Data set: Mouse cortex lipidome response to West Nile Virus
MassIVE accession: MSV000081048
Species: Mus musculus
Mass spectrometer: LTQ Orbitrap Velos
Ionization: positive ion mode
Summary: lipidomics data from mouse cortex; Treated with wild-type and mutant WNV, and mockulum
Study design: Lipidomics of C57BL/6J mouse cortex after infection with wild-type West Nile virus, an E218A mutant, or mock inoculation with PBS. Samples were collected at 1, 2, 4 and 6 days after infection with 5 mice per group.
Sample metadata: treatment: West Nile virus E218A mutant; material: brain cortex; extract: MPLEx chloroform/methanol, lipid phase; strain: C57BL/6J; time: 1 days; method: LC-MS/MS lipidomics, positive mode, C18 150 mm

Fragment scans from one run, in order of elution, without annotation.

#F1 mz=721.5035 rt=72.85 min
{"mass_to_charge": [263.231, 269.294, 297.208, 311.153, 354.408, 371.165, 426.244, 450.181, 466.403, 474.705, 490.920, 501.421, 534.353, 536.225, 548.439, 557.530, 560.106, 561.488, 587.455, 595.619, 596.697, 598.886, 619.642, 647.555, 662.550, 663.746, 679.293, 688.625, 692.209, 702.704, 703.851, 704.901, 705.564], "RelativeIntensity": [15, 53, 19, 24, 65, 22, 18, 17, 56, 70, 14, 28, 66, 100, 40, 41, 48, 44, 31, 51, 53, 9, 43, 39, 33, 32, 50, 31, 7, 30, 90, 30, 61]}

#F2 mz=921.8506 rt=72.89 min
{"mass_to_charge": [295.357, 322.229, 507.762, 508.713, 510.528, 523.727, 536.795, 550.743, 563.661, 564.626, 608.728, 622.646, 636.942, 637.697, 638.517, 648.672, 662.710, 663.803, 664.881, 665.833, 698.814, 718.899, 759.593, 767.818, 777.847, 836.743, 837.732, 839.187, 845.645, 863.037, 882.966, 886.340, 889.662, 899.072, 903.962, 904.956], "RelativeIntensity": [13, 11, 27, 28, 12, 23, 11, 20, 25, 12, 15, 17, 22, 16, 13, 35, 13, 11, 19, 14, 14, 10, 10, 11, 15, 49, 11, 26, 20, 15, 14, 39, 15, 14, 100, 79]}

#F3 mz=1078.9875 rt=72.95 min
{"mass_to_charge": [295.340, 348.382, 410.457, 423.692, 549.456, 572.663, 634.854, 648.732, 665.777, 679.699, 685.857, 707.654, 730.845, 758.717, 763.636, 808.725, 819.968, 833.888, 904.044, 918.132, 943.918, 963.206, 985.271, 993.155, 997.356, 1019.148, 1020.141, 1021.078, 1033.267, 1034.206, 1036.086, 1037.709, 1040.686, 1049.153, 1061.165, 1062.062], "RelativeIntensity": [5, 5, 8, 5, 11, 7, 6, 5, 11, 14, 5, 13, 8, 7, 5, 9, 7, 7, 6, 6, 15, 9, 10, 4, 9, 23, 9, 4, 12, 5, 6, 15, 5, 30, 100, 30]}

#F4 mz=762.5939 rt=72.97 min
{"mass_to_charge": [184.014, 185.042, 186.076, 744.875, 745.715], "RelativeIntensity": [100, 6, 3, 4, 6]}

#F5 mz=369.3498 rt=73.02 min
{"mass_to_charge": [109.083, 121.041, 123.074, 135.030, 147.052, 149.079, 151.192, 161.064, 163.152, 165.103, 175.085, 177.161, 179.163, 189.127, 191.160, 193.208, 203.140, 215.122, 217.233, 219.160, 229.180, 231.246, 233.211, 243.197, 245.199, 247.174, 257.207, 259.236, 261.192, 271.222, 273.225, 285.244, 287.244, 299.310, 313.315, 351.331], "RelativeIntensity": [10, 10, 9, 60, 52, 35, 11, 69, 18, 14, 39, 9, 24, 53, 10, 9, 55, 38, 27, 30, 38, 12, 82, 100, 17, 28, 69, 76, 8, 18, 49, 20, 82, 16, 30, 12]}

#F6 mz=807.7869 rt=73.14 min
{"mass_to_charge": [124.999, 184.073, 185.077, 439.175], "RelativeIntensity": [4, 100, 12, 30]}

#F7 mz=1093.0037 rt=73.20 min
{"mass_to_charge": [311.322, 313.193, 325.100, 348.178, 391.357, 425.515, 451.441, 479.562, 594.545, 604.752, 668.693, 685.332, 697.542, 707.547, 721.728, 735.678, 752.554, 778.051, 808.580, 818.700, 819.976, 848.884, 870.998, 905.070, 977.913, 1011.248, 1030.021, 1035.901, 1037.063, 1049.987, 1051.065, 1057.209, 1063.137, 1073.178, 1075.190, 1076.066], "RelativeIntensity": [9, 5, 3, 5, 7, 8, 13, 5, 11, 7, 8, 5, 3, 5, 7, 4, 17, 13, 13, 6, 18, 6, 4, 6, 7, 7, 6, 7, 6, 9, 4, 7, 11, 13, 100, 34]}

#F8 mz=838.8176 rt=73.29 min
{"mass_to_charge": [105.943, 184.073, 231.008, 477.471, 773.538], "RelativeIntensity": [3, 100, 4, 3, 5]}

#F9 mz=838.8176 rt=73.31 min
{"mass_to_charge": [184.063, 336.301, 463.686, 468.427, 530.528, 537.773, 541.505, 545.557, 551.422, 564.444, 565.723, 593.534, 638.279, 653.673, 655.647, 658.685, 705.687, 712.812, 740.800, 741.993, 750.535, 753.822, 761.724, 778.631, 779.610, 783.166, 788.542, 791.749, 795.770, 799.402, 801.121, 812.966, 820.701, 821.539, 823.860, 838.810], "RelativeIntensity": [9, 1, 1, 1, 1, 2, 2, 1, 4, 3, 1, 1, 2, 13, 2, 11, 1, 1, 2, 1, 1, 2, 3, 2, 8, 1, 1, 4, 2, 2, 4, 2, 9, 7, 1, 100]}

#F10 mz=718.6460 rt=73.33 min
{"mass_to_charge": [177.221, 196.189, 210.102, 307.234, 311.387, 377.359, 401.334, 438.454, 443.199, 467.276, 503.695, 548.552, 561.096, 577.891, 593.334, 629.887, 644.992, 657.806, 659.883, 664.222, 671.883, 672.925, 681.873, 683.403, 684.219, 689.818, 699.881, 700.945, 701.756], "RelativeIntensity": [33, 16, 25, 16, 69, 18, 35, 31, 12, 19, 24, 16, 9, 30, 22, 37, 18, 48, 42, 14, 39, 15, 45, 41, 26, 74, 100, 88, 23]}

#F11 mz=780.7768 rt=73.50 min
{"mass_to_charge": [311.369, 325.343, 339.308, 367.370, 392.379, 395.465, 414.212, 423.468, 440.166, 451.523, 455.526, 507.587, 510.875, 521.747, 535.540, 552.467, 619.701, 653.555, 656.563, 670.220, 721.555, 723.894, 745.634, 749.904, 762.778, 780.769], "RelativeIntensity": [31, 7, 15, 23, 27, 54, 16, 14, 19, 59, 10, 35, 10, 16, 14, 19, 3, 11, 28, 12, 10, 13, 14, 6, 42, 100]}

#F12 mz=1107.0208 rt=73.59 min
{"mass_to_charge": [245.218, 384.155, 465.280, 479.480, 554.497, 611.709, 693.699, 735.452, 758.700, 791.786, 802.974, 824.770, 997.162, 1000.981, 1013.123, 1019.569, 1043.164, 1047.850, 1051.267, 1057.579, 1059.422, 1061.275, 1064.252, 1068.159, 1077.264, 1082.518, 1089.256, 1090.417], "RelativeIntensity": [8, 7, 9, 10, 9, 15, 8, 22, 14, 12, 10, 19, 7, 9, 11, 10, 7, 34, 9, 21, 5, 12, 6, 26, 21, 11, 100, 9]}

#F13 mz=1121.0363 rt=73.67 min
{"mass_to_charge": [498.593, 621.714, 686.584, 783.034, 822.459, 824.906, 841.800, 864.569, 875.747, 917.633, 951.029, 974.868, 1001.140, 1003.053, 1061.269, 1063.748, 1064.709, 1077.396, 1079.320, 1085.004, 1092.357, 1093.321, 1102.172, 1103.219, 1104.091], "RelativeIntensity": [7, 3, 8, 16, 7, 7, 15, 23, 11, 9, 5, 8, 11, 9, 33, 11, 27, 19, 8, 20, 9, 25, 33, 100, 20]}

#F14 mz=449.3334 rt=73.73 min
{"mass_to_charge": [85.911, 109.036, 141.153, 142.095, 157.092, 179.083, 221.063, 275.165, 277.212, 289.196, 290.313, 291.257, 293.253, 295.252, 309.274, 321.234, 345.181, 347.270, 361.315, 362.148, 365.188, 368.300, 372.194, 377.370, 378.808, 387.075, 388.459, 389.378, 390.244, 403.457, 413.372, 414.467, 431.418, 432.341, 433.125, 439.776], "RelativeIntensity": [3, 5, 12, 11, 6, 5, 3, 4, 5, 9, 12, 16, 4, 3, 8, 4, 4, 9, 10, 6, 7, 3, 5, 5, 4, 4, 5, 12, 5, 7, 9, 8, 100, 34, 12, 5]}

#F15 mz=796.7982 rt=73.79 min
{"mass_to_charge": [325.289, 326.245, 353.396, 354.426, 367.350, 368.445, 382.462, 383.393, 410.437, 424.489, 425.506, 437.742, 439.464, 451.440, 452.480, 453.400, 466.664, 480.493, 481.704, 494.456, 496.223, 508.620, 509.571, 523.531, 551.568, 616.793, 634.704, 655.665, 656.376, 736.485, 737.884, 738.534, 753.710, 754.606, 778.987, 779.893], "RelativeIntensity": [10, 5, 11, 11, 4, 8, 8, 6, 5, 3, 7, 4, 4, 4, 12, 4, 3, 12, 4, 5, 7, 8, 10, 12, 5, 26, 13, 100, 5, 7, 4, 6, 16, 5, 9, 17]}

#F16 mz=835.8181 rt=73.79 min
{"mass_to_charge": [184.073, 185.076], "RelativeIntensity": [100, 12]}

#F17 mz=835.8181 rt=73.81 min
{"mass_to_charge": [184.065, 185.057, 392.153, 444.236, 487.378, 513.374, 515.470, 519.565, 532.443, 552.392, 604.392, 627.623, 633.406, 649.542, 652.401, 661.703, 662.397, 669.677, 670.456, 675.609, 695.718, 715.515, 737.708, 748.777, 759.776, 766.649, 774.793, 775.702, 776.730, 777.788, 791.942, 801.727, 802.377, 805.704, 817.716, 818.624], "RelativeIntensity": [100, 12, 9, 5, 5, 6, 7, 8, 6, 10, 5, 5, 6, 5, 6, 10, 6, 5, 6, 9, 7, 5, 5, 10, 10, 8, 8, 18, 14, 32, 7, 13, 9, 7, 18, 8]}

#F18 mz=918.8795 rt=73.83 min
{"mass_to_charge": [464.758, 492.433, 561.682, 591.616, 593.330, 597.673, 631.765, 666.991, 688.241, 702.620, 730.519, 731.496, 733.916, 735.357, 745.932, 757.734, 761.746, 796.727, 814.735, 819.994, 827.130, 831.841, 833.636, 842.057, 859.630, 860.748, 874.130, 874.919, 877.382, 882.936, 884.124, 899.940, 901.032, 902.115, 902.795, 918.872], "RelativeIntensity": [4, 3, 3, 6, 3, 3, 3, 6, 4, 4, 5, 4, 3, 7, 3, 10, 5, 6, 3, 4, 3, 4, 3, 3, 6, 4, 4, 5, 10, 17, 3, 6, 29, 17, 7, 100]}

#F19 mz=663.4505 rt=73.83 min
{"mass_to_charge": [383.139, 439.202, 495.264, 551.327], "RelativeIntensity": [11, 50, 100, 14]}

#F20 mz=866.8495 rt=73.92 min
{"mass_to_charge": [206.089, 321.034, 393.311, 445.361, 503.701, 535.405, 537.633, 565.895, 582.378, 588.570, 593.736, 594.366, 599.634, 610.523, 614.483, 620.557, 683.463, 696.572, 725.759, 726.741, 728.842, 735.756, 744.780, 768.756, 782.398, 783.263, 784.129, 788.558, 806.766, 807.605, 808.646, 824.731, 831.210, 846.415, 848.878, 850.003], "RelativeIntensity": [12, 8, 17, 8, 21, 11, 14, 15, 21, 9, 24, 28, 9, 20, 8, 11, 100, 8, 13, 7, 8, 13, 14, 10, 46, 13, 9, 26, 30, 82, 28, 13, 40, 8, 55, 60]}

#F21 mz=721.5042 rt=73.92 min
{"mass_to_charge": [145.184, 149.091, 165.954, 184.073, 340.986, 376.239, 549.281, 599.636, 654.264], "RelativeIntensity": [5, 4, 4, 100, 5, 5, 5, 6, 5]}

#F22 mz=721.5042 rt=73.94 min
{"mass_to_charge": [183.096, 184.137, 191.190, 290.245, 299.019, 350.342, 367.300, 460.435, 491.328, 493.274, 524.618, 535.939, 538.719, 551.594, 554.741, 562.622, 575.611, 593.610, 597.920, 608.774, 618.866, 620.262, 623.522, 630.920, 631.531, 633.359, 658.604, 660.559, 661.667, 665.424, 676.620, 677.360, 678.394, 689.148, 702.901, 703.860], "RelativeIntensity": [24, 45, 23, 18, 32, 45, 33, 19, 35, 34, 22, 40, 19, 59, 21, 29, 28, 26, 25, 22, 17, 17, 40, 32, 15, 14, 29, 16, 53, 22, 21, 23, 27, 14, 100, 60]}

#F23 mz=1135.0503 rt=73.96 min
{"mass_to_charge": [311.697, 479.518, 689.609, 752.558, 773.576, 894.649, 984.828, 989.139, 995.058, 1005.414, 1047.173, 1060.239, 1065.154, 1079.185, 1081.815, 1087.294, 1088.326, 1092.234, 1094.366, 1097.447, 1103.031, 1103.964, 1106.454, 1107.335, 1116.207, 1117.248, 1118.209], "RelativeIntensity": [6, 10, 8, 9, 16, 10, 7, 27, 11, 22, 14, 14, 13, 29, 49, 7, 9, 92, 24, 12, 24, 32, 19, 25, 44, 47, 100]}

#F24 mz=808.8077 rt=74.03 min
{"mass_to_charge": [184.113, 311.368, 313.363, 339.379, 353.291, 367.326, 368.348, 393.394, 409.504, 410.488, 423.471, 424.480, 425.212, 438.502, 451.503, 452.480, 465.465, 480.496, 493.663, 494.682, 507.684, 508.685, 521.690, 535.675, 536.712, 626.464, 629.821, 647.779, 749.701, 750.634, 751.794, 775.564, 791.068, 791.748, 792.713], "RelativeIntensity": [9, 5, 4, 26, 12, 49, 33, 3, 5, 9, 80, 100, 5, 12, 78, 71, 14, 90, 11, 14, 17, 29, 10, 6, 8, 4, 8, 8, 7, 7, 5, 4, 3, 18, 9]}

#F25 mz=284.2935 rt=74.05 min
{"mass_to_charge": [150.159, 152.140, 166.110, 227.225, 248.258, 249.268, 266.230, 267.225, 284.298], "RelativeIntensity": [2, 2, 2, 2, 23, 12, 52, 23, 100]}

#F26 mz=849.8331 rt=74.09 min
{"mass_to_charge": [285.091, 309.234, 369.347, 411.344, 422.107, 425.255, 452.521, 453.467, 461.234, 485.515, 493.234, 516.514, 519.590, 531.305, 557.585, 567.482, 591.470, 601.510, 602.333, 645.581, 649.605, 657.625, 687.567, 710.018, 735.768, 772.721, 779.841, 789.817, 791.562, 799.930, 806.626, 813.917, 817.112, 821.878, 831.731, 832.853], "RelativeIntensity": [35, 35, 50, 41, 36, 22, 27, 20, 51, 29, 35, 29, 44, 41, 37, 28, 55, 40, 50, 31, 23, 80, 56, 54, 21, 58, 73, 70, 41, 30, 24, 23, 45, 35, 100, 23]}

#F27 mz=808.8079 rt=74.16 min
{"mass_to_charge": [184.025, 264.178, 339.318, 367.371, 381.438, 395.486, 419.245, 423.219, 437.374, 493.538, 499.325, 507.530, 509.544, 526.404, 531.661, 535.709, 537.527, 584.292, 625.988, 628.604, 630.860, 646.970, 667.627, 718.694, 720.616, 738.614, 748.794, 749.819, 762.687, 766.870, 771.049, 790.449, 791.721], "RelativeIntensity": [68, 18, 62, 100, 14, 67, 24, 27, 31, 32, 25, 60, 23, 32, 19, 79, 14, 22, 11, 24, 24, 31, 24, 35, 8, 8, 33, 38, 37, 15, 34, 32, 63]}

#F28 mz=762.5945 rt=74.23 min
{"mass_to_charge": [184.028, 185.041, 577.569, 744.731, 745.815], "RelativeIntensity": [100, 4, 7, 5, 10]}

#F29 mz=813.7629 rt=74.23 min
{"mass_to_charge": [165.965, 167.974, 184.073, 185.077, 207.996, 233.064, 240.929, 278.104, 437.432, 476.007, 696.533, 710.858, 711.048, 739.786, 813.764], "RelativeIntensity": [4, 4, 94, 6, 4, 4, 4, 4, 4, 4, 5, 4, 4, 5, 100]}

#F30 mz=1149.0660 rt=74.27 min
{"mass_to_charge": [343.327, 472.338, 522.377, 581.232, 713.460, 721.761, 763.592, 778.848, 810.310, 817.927, 828.750, 848.099, 862.651, 889.944, 893.939, 917.040, 987.761, 1003.248, 1065.259, 1078.791, 1089.411, 1091.618, 1092.531, 1100.530, 1102.354, 1103.822, 1105.690, 1106.316, 1113.470, 1116.462, 1117.532, 1119.330, 1131.119, 1131.876, 1132.558], "RelativeIntensity": [3, 10, 8, 9, 16, 9, 8, 12, 14, 9, 28, 7, 18, 20, 13, 16, 18, 18, 10, 11, 17, 9, 19, 16, 31, 59, 6, 6, 6, 21, 11, 23, 100, 20, 21]}
